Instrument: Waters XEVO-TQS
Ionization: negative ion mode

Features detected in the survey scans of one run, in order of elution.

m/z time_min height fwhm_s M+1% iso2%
338.597 22.90 3.0e6 45 - -
198.909 22.90 2.7e6 16 - -
311.838 22.90 2.5e6 21 - -
267.922 22.90 2.4e6 16 - -
298.650 22.94 3.4e6 13 - -
283.670 22.94 3.3e6 40 - -
276.884 22.94 3.0e6 13 - -
280.981 22.94 2.7e6 34 - -
240.650 22.99 4.0e6 100 - -
170.740 22.99 3.6e6 37 - -
185.016 22.99 3.0e6 18 - -
268.242 22.99 2.9e6 16 - -
224.965 22.99 2.5e6 37 - -
151.213 22.99 2.4e6 26 - -
175.093 23.03 3.1e6 21 - -
245.387 23.03 2.8e6 24 - -
141.289 23.03 2.7e6 21 - -
231.559 23.07 3.5e6 53 - -
199.229 23.07 3.4e6 40 - -
218.179 23.07 3.1e6 45 - -
298.522 23.07 2.9e6 37 - -
217.923 23.07 2.8e6 21 - -
196.668 23.07 2.6e6 29 - -
185.144 23.07 2.5e6 58 - -
198.781 23.07 2.5e6 18 - -
135.399 23.12 4.0e6 24 - -
296.794 23.12 3.4e6 42 - -
212.929 23.12 3.1e6 16 - -
299.226 23.16 3.7e6 71 - -
158.639 23.16 3.4e6 29 - -
156.591 23.16 3.4e6 37 - -
119.073 23.16 3.1e6 18 - -
239.177 23.16 2.9e6 18 - -
235.720 23.21 4.2e6 21 - -
297.178 23.21 4.2e6 66 - -
185.913 23.21 3.9e6 116 - -
325.601 23.21 3.8e6 42 - -
267.666 23.21 3.5e6 34 - -
326.049 23.21 3.5e6 21 - -
382.959 23.21 3.2e6 32 - -
156.655 23.21 3.2e6 29 - -
268.690 23.21 3.2e6 58 - -
375.085 23.21 3.1e6 50 - -
227.270 23.21 2.8e6 26 - -
174.517 23.21 2.2e6 16 - -
158.703 23.25 3.8e6 63 - -
267.858 23.25 3.8e6 76 - -
275.156 23.25 3.2e6 29 - -
184.952 23.25 3.2e6 53 - -
276.692 23.25 2.6e6 29 - -
221.060 23.29 4.1e6 34 - -
309.789 23.29 3.8e6 87 - -
267.922 23.29 3.3e6 50 - -
221.252 23.29 2.9e6 24 - -
236.040 23.34 3.7e6 76 - -
157.359 23.34 3.6e6 69 - -
174.837 23.34 3.3e6 21 - -
235.848 23.34 3.1e6 24 - -
276.884 23.34 3.0e6 16 - -
310.493 23.34 2.7e6 24 - -
311.710 23.34 2.7e6 34 - -
298.586 23.38 4.2e6 50 - -
298.714 23.38 3.7e6 95 - -
265.425 23.38 3.3e6 29 - -
143.146 23.38 2.9e6 34 - -
311.902 23.38 2.8e6 26 - -
311.582 23.38 2.5e6 21 - -
159.024 23.43 3.4e6 61 - -
299.290 23.43 3.3e6 53 - -
269.330 23.43 3.2e6 29 - -
143.018 23.47 3.7e6 18 - -
174.965 23.47 3.5e6 61 - -
140.649 23.47 3.2e6 18 - -
219.972 23.47 2.5e6 37 - -
296.858 23.51 4.1e6 37 - -
289.944 23.51 3.0e6 29 - -
311.774 23.51 3.0e6 16 - -
256.142 23.51 2.7e6 18 - -
175.093 23.51 2.5e6 21 - -
171.252 23.56 3.8e6 42 - -
248.908 23.56 3.5e6 37 - -
213.121 23.56 3.4e6 16 - -
268.178 23.56 3.3e6 50 - -
158.639 23.56 3.2e6 21 - -
232.647 23.56 3.0e6 11 - -
374.765 23.56 3.0e6 26 - -
289.560 23.60 3.8e6 29 - -
245.387 23.60 3.7e6 24 - -
218.243 23.60 3.0e6 34 - -
238.793 23.60 2.9e6 45 - -
246.347 23.60 2.8e6 34 - -
253.005 23.60 2.7e6 32 - -
217.795 23.64 3.9e6 103 - -
185.977 23.64 3.8e6 76 - -
169.203 23.64 3.7e6 82 - -
269.266 23.64 3.4e6 69 - -
374.573 23.64 3.3e6 34 - -
156.719 23.64 3.3e6 21 - -
212.929 23.64 3.0e6 74 - -
264.593 23.69 3.8e6 18 - -
217.859 23.69 3.6e6 50 - -
268.818 23.69 3.5e6 82 - -
227.078 23.69 3.5e6 21 - -
285.911 23.69 3.2e6 24 - -
134.119 23.69 2.7e6 26 - -
289.688 23.69 2.7e6 29 - -
243.275 23.69 2.4e6 24 - -
232.711 23.73 3.9e6 124 - -
197.180 23.73 3.4e6 32 - -
151.149 23.73 3.3e6 26 - -
290.200 23.73 3.2e6 40 - -
296.730 23.73 3.0e6 24 - -
231.495 23.73 2.8e6 40 - -
134.055 23.73 2.6e6 34 - -
217.667 23.73 2.5e6 18 - -
158.575 23.78 3.3e6 29 - -
374.829 23.78 3.3e6 47 - -
201.342 23.78 3.0e6 79 - -
244.299 23.78 3.0e6 21 - -
116.512 23.78 2.9e6 47 - -
235.784 23.78 2.6e6 29 - -
142.698 23.78 2.6e6 13 - -
199.165 23.78 2.4e6 26 - -
221.060 23.82 4.1e6 32 - -
309.725 23.82 3.9e6 69 - -
274.836 23.82 3.8e6 21 - -
242.122 23.82 3.7e6 47 - -
237.385 23.82 3.6e6 42 - -
254.606 23.82 3.3e6 69 - -
312.222 23.82 3.2e6 108 - -
235.976 23.86 3.4e6 21 - -
196.988 23.86 3.3e6 47 - -
137.896 23.86 2.6e6 40 - -
236.104 23.91 4.0e6 26 - -
175.029 23.91 3.6e6 42 - -
114.464 23.91 3.2e6 40 - -
225.093 23.91 3.0e6 11 - -
374.509 23.91 2.5e6 13 - -
171.124 23.95 4.1e6 42 - -
382.895 23.95 3.0e6 47 - -
374.701 23.95 2.8e6 29 - -
213.185 23.95 2.7e6 18 - -
227.334 23.95 2.7e6 21 - -
282.646 24.00 4.1e6 69 - -
159.152 24.00 3.1e6 50 - -
382.767 24.00 3.0e6 18 - -
175.093 24.00 2.9e6 21 - -
241.802 24.00 2.2e6 21 - -
264.145 24.04 3.3e6 24 - -
119.073 24.04 3.1e6 24 - -
267.986 24.04 3.1e6 26 - -
171.316 24.04 2.9e6 16 - -
241.866 24.04 2.7e6 32 - -
289.432 24.08 3.5e6 24 - -
239.177 24.08 3.3e6 16 - -
310.301 24.08 3.0e6 24 - -
241.418 24.08 2.9e6 26 - -
173.044 24.08 2.6e6 29 - -
289.816 24.13 3.7e6 76 - -
289.560 24.13 3.1e6 18 - -
290.072 24.13 3.0e6 16 - -
221.188 24.13 2.4e6 32 - -
185.593 24.17 3.4e6 26 - -
138.088 24.17 3.0e6 37 - -
185.016 24.17 2.8e6 21 - -
296.858 24.17 2.6e6 26 - -
285.783 24.17 2.3e6 21 - -
184.696 24.17 2.0e6 24 - -
118.689 24.22 4.2e6 21 - -
196.924 24.22 4.1e6 97 - -
310.365 24.22 3.9e6 103 - -
218.179 24.22 3.5e6 47 - -
267.858 24.22 3.1e6 24 - -
268.114 24.22 3.1e6 21 - -
285.527 24.22 2.7e6 21 - -
382.511 24.22 2.6e6 21 - -
290.008 24.22 2.6e6 24 - -
311.582 24.26 4.0e6 45 - -
233.224 24.26 3.5e6 126 - -
382.959 24.26 3.4e6 24 - -
140.649 24.30 4.2e6 47 - -
185.849 24.30 4.1e6 34 - -
242.186 24.30 4.1e6 87 - -
296.986 24.30 3.6e6 34 - -
338.597 24.30 3.3e6 34 - -
168.499 24.30 2.8e6 42 - -
255.630 24.30 2.8e6 24 - -
297.178 24.35 3.7e6 21 - -
118.817 24.35 3.4e6 47 - -
268.050 24.35 3.4e6 16 - -
212.993 24.35 3.1e6 29 - -
238.857 24.35 2.8e6 42 - -
218.115 24.39 4.2e6 95 - -
232.647 24.39 3.4e6 50 - -
285.975 24.39 3.4e6 21 - -
241.994 24.39 3.2e6 47 - -
296.794 24.39 3.2e6 47 - -
220.996 24.39 3.1e6 76 - -
236.168 24.39 2.9e6 26 - -
383.087 24.44 3.5e6 24 - -
296.922 24.44 3.4e6 55 - -
212.865 24.44 3.3e6 29 - -
296.730 24.44 2.8e6 32 - -
119.137 24.44 2.7e6 26 - -
242.058 24.44 2.6e6 21 - -
217.667 24.44 2.6e6 16 - -
232.263 24.48 3.9e6 21 - -
170.740 24.48 3.2e6 76 - -
237.641 24.48 2.9e6 26 - -
218.947 24.48 2.8e6 24 - -
220.036 24.52 4.0e6 50 - -
311.646 24.52 2.3e6 32 - -
217.603 24.57 3.6e6 24 - -
249.036 24.57 2.9e6 13 - -
124.003 24.57 2.7e6 21 - -
174.709 24.57 2.7e6 18 - -
218.883 24.61 3.2e6 37 - -
275.156 24.61 2.8e6 18 - -
196.988 24.65 3.7e6 13 - -
235.976 24.65 3.4e6 29 - -
213.121 24.65 3.3e6 24 - -
274.964 24.65 3.1e6 24 - -
374.573 24.65 3.0e6 32 - -
267.794 24.65 3.0e6 34 - -
246.347 24.65 2.6e6 18 - -
159.088 24.70 3.6e6 26 - -
175.029 24.70 2.9e6 32 - -
289.624 24.70 2.7e6 16 - -
269.266 24.70 2.7e6 29 - -
267.986 24.79 2.6e6 13 - -
